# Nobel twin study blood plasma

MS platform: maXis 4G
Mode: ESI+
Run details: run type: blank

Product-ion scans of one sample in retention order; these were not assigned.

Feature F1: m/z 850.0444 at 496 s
807.9976 100
809.0076 28
846.5273 27
850.0535 23
175.9888 18
847.5175 16
319.9340 14
428.0757 14
523.9545 13
163.0185 13
357.9454 12
572.4882 12
357.8886 12
359.9466 11
269.9318 11
309.1314 11
340.0110 11
463.6636 11
637.4393 11
272.1620 11
147.0043 11
533.0149 11
526.9578 10
791.0633 10
324.8492 10
497.7054 10
320.9247 9
345.0274 9
400.9926 9
576.2968 9
267.9914 9
459.1193 9
620.9565 9
435.2186 9
451.9596 9
507.2893 9

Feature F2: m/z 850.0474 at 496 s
807.9938 100
809.0012 29
675.9776 14
175.9893 13
850.0412 12
678.2430 11
847.5580 11
155.0904 10
563.9709 10
609.6315 9
245.9377 9
693.9918 9
184.0656 9
451.1029 9
267.0357 9
485.2556 8
463.1943 8
140.0678 8
168.1107 8
205.0460 8
226.9316 8
246.7255 8
558.8801 8
715.0870 8
807.8972 8
441.4431 7
790.9780 7
467.9642 7
533.9644 7
641.3444 7
248.9173 7
392.1682 7
585.0828 7
845.5319 7
235.9744 7
310.0491 7

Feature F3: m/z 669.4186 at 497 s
669.4154 100
199.1015 11
536.2710 9
465.2311 8
397.2554 8
209.0139 7
123.0420 7
629.8854 7
237.8747 6
508.5933 6
141.0203 6
250.0180 6
401.2281 6
570.2428 6
221.1348 6
389.2533 6
387.2744 6
267.1237 6
273.0572 6
382.2528 6
432.8283 6
530.0087 6
295.1137 5
402.9413 5
419.2839 5
423.2875 5
202.1017 5
459.1657 5
618.3472 5
151.0364 5
532.8708 5
556.5449 5
420.1088 5
463.2443 5
168.0719 5
216.9493 5

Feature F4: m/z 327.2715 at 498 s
327.2722 100
95.0161 65
77.0054 63
252.1122 21
113.0231 20
195.1394 19
309.0008 18
305.0659 17
119.0318 17
311.8136 16
131.0531 16
171.0626 16
172.9960 16
247.1067 16
123.0423 15
222.0002 15
255.9204 14
258.1372 14
263.2158 14
197.0769 13
207.1264 13
233.2296 13
303.1223 13
309.2682 13
255.1084 13
78.0075 12
293.0997 12
179.1770 12
275.1559 11
165.0530 11
189.9979 10
195.1766 10
211.0338 10
286.9706 10
306.8140 10
325.2569 10

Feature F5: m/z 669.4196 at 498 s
669.4150 100
355.2494 17
190.0297 16
413.1868 16
250.1024 16
198.1314 15
452.4499 14
429.0838 13
182.0834 13
405.2003 12
491.1701 12
667.4474 12
213.0416 11
610.2648 11
197.0569 11
312.1248 11
337.2329 11
593.5962 11
531.1713 10
353.1887 10
456.4092 10
317.0507 10
377.0240 10
269.0221 10
398.0920 10
401.2290 10
456.1871 10
209.9579 9
573.3058 9
576.9916 9
598.3298 9
212.1026 9
412.1008 9
542.2012 9
600.2385 9
606.0484 9

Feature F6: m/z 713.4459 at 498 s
713.4442 100
166.9481 13
526.7482 12
168.1030 12
388.2271 11
424.4536 11
547.0173 11
102.0657 11
513.0413 11
256.9482 10
309.1909 10
385.2780 10
477.1234 10
293.1801 10
339.9955 10
371.2132 10
399.2485 10
97.0665 9
383.2841 9
343.2225 9
385.8854 9
480.1358 9
584.2512 9
624.3274 9
279.1843 8
369.4369 8
376.9570 8
478.1847 8
549.6326 8
555.2501 8
157.0186 8
188.0957 8
269.1211 8
311.1147 8
368.2303 8
491.1917 8

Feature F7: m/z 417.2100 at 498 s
417.2101 100
387.1972 10
327.1773 7
357.1885 5
369.2623 2
315.0334 2
83.0216 2
203.0266 2
396.1215 2
328.1873 2
204.0450 2
334.1239 2
373.2320 2
383.1594 2
119.0842 2
245.0719 2
137.0559 2
169.9887 2
269.2778 2
362.4024 2
389.2243 2
406.2723 2
224.0376 2
143.0115 2
145.0178 2
296.2169 2
387.2589 2
159.0480 2
255.1118 2
311.1914 2
182.0951 2
358.1914 2
388.2000 2
390.0503 2
397.2142 2
144.9559 1

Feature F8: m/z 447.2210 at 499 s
447.2219 100
417.2004 34
430.9691 25
327.1791 23
215.0523 22
171.9669 19
397.9026 19
426.8227 19
330.1053 18
357.1901 18
245.0635 17
131.0892 17
137.1319 16
246.0670 16
424.9671 16
406.7454 16
264.8630 15
387.1972 15
165.0280 15
259.0099 15
445.2896 15
384.2029 14
389.7528 14
362.2007 14
253.0508 13
340.2177 13
363.0102 13
371.1773 13
397.1876 13
423.9827 13
344.9580 12
390.9195 12
154.9820 12
260.9968 12
432.1348 12
432.2059 12

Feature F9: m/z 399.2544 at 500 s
399.2551 100
379.3157 89
143.0121 48
377.2736 38
215.0695 37
355.2214 35
397.3351 35
213.0914 34
244.1060 32
201.0510 28
210.0419 27
271.1358 26
199.0744 25
245.1627 25
285.9951 25
228.1288 25
149.0700 24
252.0872 24
305.2386 22
109.0991 22
381.2331 22
284.1374 21
384.2876 21
137.0077 20
292.9684 20
296.8854 20
334.1407 20
396.0174 20
85.0616 19
202.0607 19
184.0708 18
283.2618 18
369.1594 18
84.9616 18
152.9835 18
171.9867 18

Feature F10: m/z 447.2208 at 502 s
447.2209 100
327.1812 17
215.0537 8
262.0643 7
185.1583 6
383.0605 6
296.9174 6
170.9868 6
280.0224 6
328.1814 5
346.9982 5
417.1904 5
307.1511 5
137.1346 5
245.0568 5
424.2465 5
385.2708 5
430.3247 5
83.0505 5
178.9858 5
196.9392 4
315.0511 4
387.1895 4
220.8377 4
157.0833 4
124.9899 4
300.0434 4
301.1392 4
314.1124 4
323.1653 4
345.0433 4
367.1209 4
388.9377 4
427.1610 4
240.9330 4
361.3331 4

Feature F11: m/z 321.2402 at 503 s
321.2422 100
319.2267 51
192.1659 9
229.8442 8
224.9422 8
180.0673 7
282.0570 7
135.1120 7
286.0041 7
175.0098 7
319.1224 7
304.1321 6
316.7430 6
141.0265 6
281.1558 6
77.0057 5
251.0695 5
230.8925 5
192.9571 5
301.2254 5
148.9554 4
179.0849 3

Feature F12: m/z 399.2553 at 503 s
399.2587 100
199.0692 46
359.3311 43
121.1019 34
143.0087 30
299.1631 28
341.2473 28
397.3235 27
115.0123 25
309.0146 25
95.0508 23
172.9829 21
81.0314 21
99.9764 20
137.0902 20
206.1418 20
227.9303 20
283.1065 20
270.0025 20
295.9810 20
215.0333 19
339.2254 19
85.1031 18
227.0684 18
144.0117 18
397.2336 18
183.0309 17
211.2054 17
225.0844 17
128.1151 16
101.0885 16
139.0735 16
158.9296 16
167.1040 16
178.0757 16
223.1725 16

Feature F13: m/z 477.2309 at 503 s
477.2338 100
387.2068 15
327.1711 10
245.0576 8
299.9038 8
355.0130 8
374.3877 7
150.9752 7
265.0226 7
161.0599 7
160.9565 6
397.1672 6
399.2716 6
415.0739 6
277.0791 6
225.0457 6
284.9425 6
375.2128 6
250.0559 6
455.8390 6
289.0914 5
410.0779 5
439.2007 5
403.1284 5
460.7470 5
245.0190 5
283.0252 5
430.9845 5
178.9664 5
185.1562 5
238.1680 5
253.1075 5
399.2121 5
111.0827 5
417.2068 5
459.2596 5

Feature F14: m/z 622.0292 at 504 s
622.0298 100
540.0058 9
558.0128 4
477.9919 4
289.9470 2
287.9463 2
246.9206 2
227.9271 2
267.9417 2
321.2440 2
291.9419 2
290.9271 2
415.9755 2
455.9832 2
393.9661 2
225.9304 1
243.9400 1
457.9780 1
433.2208 1
247.9329 1
331.9528 1
269.9382 1
288.9294 1
541.0128 1
245.9389 1
186.9654 1
212.9131 1
206.9708 1
244.9257 1
330.9400 1
475.9993 1
261.9529 1
288.9938 1
175.0304 1
228.9710 1
210.9235 1

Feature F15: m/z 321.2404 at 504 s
321.2396 100
319.2258 50
279.9532 9
275.1678 8
301.0862 8
170.9781 8
308.1366 8
241.0307 7
309.2500 7
188.9694 6
138.1010 6
279.0872 6
295.1584 6
251.0770 6
254.9327 6
281.2020 6
175.0169 6
158.1365 6
101.9295 5
280.0432 5
203.8642 5
260.0544 5
217.1271 4
74.9698 4
177.9760 4
293.1648 4
155.0012 3
293.1014 3
301.6973 2

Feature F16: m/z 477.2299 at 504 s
477.2283 100
447.2180 24
327.1793 19
417.2137 14
240.0354 11
134.9220 9
399.2229 8
201.0196 7
209.0358 7
174.9758 7
132.9686 7
308.0098 6
444.2142 6
148.9961 6
169.0822 6
242.8260 6
343.2142 6
387.2002 6
447.0723 6
425.0568 6
124.0470 6
241.0048 6
277.1544 6
475.4058 6
245.0607 6
263.0685 6
295.0844 6
433.1600 6
185.1566 5
341.0855 5
365.2094 5
422.3165 5
430.1851 5
203.0281 5
360.1904 5
394.9984 5

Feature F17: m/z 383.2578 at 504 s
383.2602 100
381.2360 24
365.2637 18
221.0391 16
381.3250 15
118.9471 13
169.0665 13
75.9512 11
333.0564 11
316.1815 11
283.1317 10
275.1537 10
297.0150 10
82.9442 10
145.0420 9
129.0497 9
223.0042 9
267.1608 9
319.3257 9
361.1551 9
175.9719 8
176.9099 8
147.0196 8
264.1370 8
341.7303 8
343.1724 8
201.0385 8
340.0850 8
363.3244 8
368.6900 8
374.2708 8
145.0696 8
329.1814 8
218.1489 7
225.8317 7
82.9795 7

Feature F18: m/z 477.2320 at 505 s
477.2346 100
327.1767 22
114.9518 16
447.2325 14
223.0636 14
278.8670 13
417.2030 11
371.1147 10
205.1269 9
307.1479 9
185.1518 8
214.1149 8
267.9943 8
113.0591 8
221.0218 8
389.1705 8
111.0718 8
129.0890 8
158.9713 8
374.8744 8
291.1272 7
384.2275 7
132.9688 7
237.1020 7
458.2119 7
186.0927 7
245.0650 7
442.0298 7
378.0411 7
419.2520 7
179.0266 7
278.2160 7
119.0175 6
170.9089 6
191.0844 6
215.0564 6

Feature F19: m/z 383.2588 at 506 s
383.2616 100
381.2490 35
213.0589 15
381.3218 13
353.1913 10
241.1377 10
289.0839 9
321.2420 9
337.2468 8
83.0856 7
212.1344 7
365.2526 7
269.1376 7
209.0615 7
197.0490 7
199.0733 6
201.0478 6
250.1570 6
157.0912 6
77.0070 6
133.0334 6
242.1340 5
287.0558 5
323.1254 5
123.0391 5
217.0747 5
313.1352 5
158.0671 5
297.1198 5
157.0287 5
210.9969 5
219.2159 5
97.0645 5
115.0753 5
185.0585 5
329.2686 5

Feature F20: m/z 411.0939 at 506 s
81.0717 100
301.1588 77
349.2297 66
274.9007 65
387.0550 57
158.9288 56
253.1045 55
283.0865 55
170.0117 53
250.1491 53
341.9635 53
267.0420 52
358.2300 51
316.0258 49
367.2326 49
157.0189 48
392.2025 48
150.8706 47
166.0414 47
340.1403 47
388.9930 47
177.1143 45
265.1194 44
368.1448 44
174.9523 43
281.0129 43
289.1667 43
347.1147 43
406.8686 43
161.0550 42
382.3053 42
409.2831 42
175.0815 40
380.2064 40
385.2325 36
184.0531 35

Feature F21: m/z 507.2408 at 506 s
507.2408 100
275.0752 28
477.2289 22
327.1783 20
87.1028 14
311.1859 14
427.2121 14
301.1825 13
357.1913 13
388.2052 13
225.0683 13
168.0271 12
209.0122 12
355.1488 11
223.1039 11
478.2287 11
255.0099 11
447.2244 10
451.0061 10
287.1796 10
404.0177 10
203.0159 9
224.1149 9
235.0891 9
277.1211 9
434.1791 9
130.8861 9
186.9958 9
197.0855 9
385.1076 9
246.9598 9
258.9702 9
323.1286 9
395.4796 9
221.1125 9
242.1124 9

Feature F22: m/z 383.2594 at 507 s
383.2597 100
381.3403 44
381.2348 24
170.9819 12
132.9884 12
129.0473 11
145.0495 11
203.1388 11
157.0663 11
274.1377 10
349.1130 10
145.1375 10
275.1583 10
154.9653 10
306.8654 10
365.2435 9
289.0866 9
341.2391 9
121.0962 8
338.0212 8
111.1154 8
150.9783 8
243.1435 8
111.0358 8
345.2306 8
381.1978 8
135.1186 7
240.9853 7
311.0626 7
173.9751 7
230.9268 7
143.0149 7
284.2659 7
353.1825 7
209.1079 6
317.9153 6

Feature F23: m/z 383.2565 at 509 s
383.2597 100
121.0306 27
381.3260 20
381.2476 18
381.1709 17
365.2484 15
330.2588 13
316.1409 13
177.0239 12
237.8845 12
253.1405 12
289.0919 12
299.1207 11
306.0997 11
293.1471 11
161.0872 10
343.1756 10
212.0674 10
218.0226 10
280.1151 10
161.9559 10
326.0084 9
222.0428 9
111.1156 9
139.1132 9
207.1290 9
246.9927 9
359.0634 9
151.0927 8
357.9888 8
363.3108 8
205.0154 8
321.2435 8
365.2002 8
128.0663 8
166.0256 8

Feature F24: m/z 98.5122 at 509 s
87.0045 100
96.0084 52
97.0109 46
90.9450 13
95.0093 10
81.0711 8

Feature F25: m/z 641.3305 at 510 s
641.3214 100
373.1909 13
217.0376 12
464.2978 12
133.0804 12
379.1071 11
212.1194 11
417.1799 11
323.2383 10
493.2072 10
192.1161 9
265.0957 9
210.9013 9
117.0613 9
442.8676 9
582.2554 9
368.4349 9
447.3263 9
609.1674 9
299.0227 9
247.1689 8
358.9460 8
567.2528 8
95.0833 8
203.1427 8
245.8297 8
289.1656 8
313.0912 7
411.0884 7
490.1772 7
539.8284 7
577.9594 7
124.0807 7
184.0682 7
539.2145 7
539.2654 7

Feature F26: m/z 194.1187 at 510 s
194.1218 100
135.0467 34
150.9692 14
149.0556 13
153.0538 13
151.9451 12
189.0174 12
178.9091 11
141.0053 11
143.9763 10
182.0118 10
149.0833 9
123.1170 8
129.0226 7
152.9403 5

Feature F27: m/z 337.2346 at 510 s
337.2367 100
335.2224 58
181.0854 53
193.0846 36
249.1798 35
151.0775 34
125.0206 25
139.0056 24
97.1015 20
167.0630 20
126.9710 19
264.2023 18
294.1284 18
143.0970 18
300.2419 18
137.0584 17
223.1184 17
123.0357 16
126.8718 15
209.9676 15
179.0669 14
193.1167 14
236.1721 14
275.7479 14
206.1596 14
293.1608 14
297.1707 14
246.0907 13
119.0840 13
168.9795 13
195.1038 13
186.9936 13
207.1318 13
220.1357 13
299.1328 13
84.9576 12

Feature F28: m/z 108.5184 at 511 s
88.0030 100
86.0078 76
96.0133 72
87.0072 66
78.0000 65
98.0140 60
99.0316 49
90.9059 35
95.9888 18

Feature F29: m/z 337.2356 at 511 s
337.2361 100
193.0850 34
125.0187 25
335.2210 22
194.0925 19
181.0839 19
163.0774 18
179.0659 16
207.0955 15
151.0704 15
139.0308 14
149.0598 13
178.1367 12
249.1709 12
159.8190 12
289.7786 11
297.7054 11
328.1405 11
221.1461 11
230.8527 11
277.2109 11
283.0835 11
123.0776 10
125.1303 10
293.1174 10
306.0570 10
217.0373 10
240.1174 10
295.0098 10
309.1253 10
250.9795 10
279.1833 10
311.2004 10
320.9482 10
277.9977 9
311.1572 9

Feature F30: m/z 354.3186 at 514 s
331.3030 100
313.2953 41
332.3092 40
95.0166 24
344.2635 23
269.1222 20
304.3598 19
333.9175 19
338.3265 15
131.0904 15
295.2741 14
147.0867 14
171.0492 14
239.9945 14
263.2094 14
129.0729 13
217.0106 13
241.8085 13
203.0417 13
211.0893 13
255.0861 13
288.2037 13
165.1160 12
279.1204 12
117.0754 12
125.0197 12
137.0201 12
342.7571 12
275.1526 12
112.0568 11
147.0527 11
157.0309 11
314.3152 11
189.0929 11
339.2376 11
246.8795 11

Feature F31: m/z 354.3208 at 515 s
331.3025 100
313.2957 37
75.0273 29
77.0077 23
332.3094 22
89.0402 22
339.2367 22
101.0399 21
203.1459 19
183.0856 18
117.0743 17
182.0473 16
79.0232 15
147.0808 15
153.0914 15
293.1374 15
333.2433 15
295.0869 14
85.1158 14
263.0678 14
331.2709 14
347.9954 13
351.2638 13
311.1042 13
225.1842 12
148.0947 12
157.0323 12
314.2943 12
230.9915 12
169.9871 11
248.1201 11
300.8067 11
130.9790 11
185.0627 11
197.0760 11
279.1906 11

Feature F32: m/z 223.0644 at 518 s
207.0313 100
208.0353 88
223.0657 79
159.9815 71
141.9592 70
147.0692 66
207.1392 65
188.1203 62
200.9863 58
209.0087 58
85.0305 56
167.0963 53
198.1398 53
182.9622 48
198.9809 48
212.1389 47
215.1472 47
139.9195 43
114.9580 42
132.9621 42
190.9995 42
162.9212 39
185.0136 39
193.0262 39
221.1546 36
115.9619 31
107.0094 30
113.9626 29
187.0274 29
196.9724 27
201.2282 25

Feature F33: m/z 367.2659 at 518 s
367.2672 100
279.2304 12
347.1420 12
365.1868 12
313.1492 11
219.1301 10
188.9716 10
285.0823 10
210.8546 9
268.9768 9
287.1523 9
307.8581 9
132.8981 9
80.0247 8
261.0551 8
293.7955 8
365.2347 8
120.9920 8
347.2047 8
95.0122 8
257.1444 8
275.1313 8
334.7847 8
258.9437 7
314.8523 7
114.9869 6
311.2407 6
358.2269 6
161.0138 6
179.1019 6
207.0654 6
365.1132 6
180.9207 6
238.9940 6
358.0615 6
150.9706 5

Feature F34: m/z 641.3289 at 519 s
641.3362 100
623.3391 17
624.3134 16
197.0808 15
345.1707 15
133.0882 14
567.2573 14
610.3210 14
573.1183 12
109.0978 11
598.2856 11
400.9846 10
608.3361 10
121.0170 10
210.0527 10
399.0290 10
487.6982 9
166.0920 9
171.0463 9
269.1190 9
373.1994 9
563.3054 9
639.2921 9
102.0681 8
266.9721 8
303.1219 8
400.2923 8
612.3179 8
221.0824 8
273.1200 8
305.0977 8
331.1541 8
353.0264 8
615.0325 8
204.9289 8
230.0867 8

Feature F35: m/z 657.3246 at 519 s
657.3248 100
624.3329 28
640.3232 11
655.3060 11
641.3427 10
389.1889 10
641.3082 9
638.2969 7
581.2976 7
197.0772 6
125.0192 6
639.3281 6
622.3047 6
331.1528 6
315.0447 6
583.2406 6
626.3115 5
345.1620 5
623.3181 5
171.0136 5
285.1484 5
611.3381 5
316.1663 4
406.1685 4
568.2576 4
598.2870 4
448.2115 4
81.0707 4
567.2423 4
146.0932 4
263.0952 4
337.2017 4
373.1997 4
300.1317 4
636.8447 4
210.1150 4

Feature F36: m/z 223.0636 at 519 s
223.0638 100
207.0332 94
210.0148 57
190.9985 52
208.0424 48
84.9601 36
209.0265 30
219.1441 27
124.0862 26
200.0988 25
99.0212 25
96.0527 24
181.1182 20
75.0280 20
167.9473 20
178.1619 18
203.1373 18
140.0365 18
126.0199 17
210.9925 15
156.8945 14
194.9897 14
140.9877 13
151.9330 13
159.9485 13
218.0734 13
129.9641 12
132.9605 12
168.0318 12
179.0940 11
114.9573 10
170.9765 10

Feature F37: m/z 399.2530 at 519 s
399.2533 100
143.0133 30
291.2355 27
397.2946 23
283.2628 22
157.0270 20
125.0204 20
173.0248 18
233.1020 16
316.8441 16
132.9941 16
383.2580 15
213.0594 15
368.2875 15
336.6718 14
333.1607 14
311.1625 13
183.0480 13
336.9943 13
224.8640 13
145.0180 12
201.1270 12
215.0445 12
243.0878 12
287.0604 12
357.9851 12
397.2042 12
137.0478 12
168.1100 12
214.0631 12
358.3536 12
212.1464 11
245.1195 11
257.2729 11
313.1153 11
341.0422 11

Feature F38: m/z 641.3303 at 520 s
641.3315 100
624.3245 32
625.3339 15
329.1754 14
330.1700 10
581.3002 10
445.2203 9
567.2622 9
373.2016 9
595.3186 8
286.1585 8
272.1378 8
383.2782 8
639.5744 8
469.0302 8
407.3010 7
570.4497 7
609.3464 7
185.0265 7
609.0594 7
209.1629 7
326.1294 7
593.2986 7
114.9713 7
601.0029 6
609.2878 6
114.9510 6
389.2056 6
399.2272 6
176.9814 6
197.0834 6
207.8966 6
137.0545 6
251.1240 6
353.2185 6
432.2026 6

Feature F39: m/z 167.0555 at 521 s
84.9598 100
143.9989 45
162.0073 22
151.0225 20
125.9865 16
102.9696 13
138.9888 13
150.0637 7
149.0440 7

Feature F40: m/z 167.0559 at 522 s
84.9599 100
125.9862 19
162.0074 17
125.0804 10
151.0236 9
150.0495 8
151.1540 8
82.0660 7
130.0888 7
102.9719 6
136.9285 6
142.9854 5
149.0468 4
154.0545 4
103.0145 3
126.9735 3
